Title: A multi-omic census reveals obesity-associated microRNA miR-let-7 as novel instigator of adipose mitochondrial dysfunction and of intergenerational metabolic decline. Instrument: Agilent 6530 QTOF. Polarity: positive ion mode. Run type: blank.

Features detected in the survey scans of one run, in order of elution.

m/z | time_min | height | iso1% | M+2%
553.226 | 4.21 | 2.0e3 | 31 | -
89.060 | 4.21 | 1.2e3 | - | -
177.111 | 4.21 | 1.0e3 | - | -
159.971 | 4.21 | 1.0e3 | - | -
248.070 | 4.21 | 2.0e3 | - | -
227.174 | 4.21 | 1.3e3 | - | -
89.008 | 4.22 | 1.1e3 | - | -
195.993 | 4.23 | 1.9e3 | - | -
151.036 | 4.23 | 1.2e3 | - | -
183.987 | 4.23 | 1.0e3 | - | -
240.143 | 4.23 | 1.0e3 | - | -
531.206 | 4.24 | 3.0e3 | - | -
525.193 | 4.24 | 1.3e3 | - | -
145.036 | 4.24 | 1.2e3 | - | -
487.237 | 4.24 | 1.1e3 | - | -
330.090 | 4.24 | 8.2e2 | - | -
146.068 | 4.24 | 7.8e2 | - | -
257.967 | 4.24 | 7.7e2 | - | -
627.237 | 4.24 | 2.8e3 | 21 | -
156.101 | 4.25 | 9.5e2 | - | -
143.958 | 4.25 | 9.3e2 | - | -
174.109 | 4.25 | 8.6e2 | - | -
473.268 | 4.25 | 2.4e3 | - | -
456.244 | 4.25 | 1.3e3 | - | -
305.159 | 4.25 | 1.2e3 | - | -
103.039 | 4.25 | 8.4e2 | - | -
381.139 | 4.25 | 8.1e2 | - | -
478.223 | 4.26 | 2.1e3 | - | -
159.008 | 4.26 | 1.7e3 | - | -
109.075 | 4.26 | 1.2e3 | - | -
100.186 | 4.26 | 8.8e2 | - | -
338.195 | 4.26 | 2.3e3 | - | -
328.198 | 4.26 | 2.2e3 | - | -
462.289 | 4.26 | 8.3e2 | - | -
181.986 | 4.26 | 8.2e2 | - | -
347.134 | 4.27 | 1.3e3 | - | -
597.256 | 4.27 | 1.2e3 | - | -
339.195 | 4.27 | 8.8e2 | - | -
262.165 | 4.27 | 8.8e2 | - | -
200.993 | 4.27 | 8.4e2 | - | -
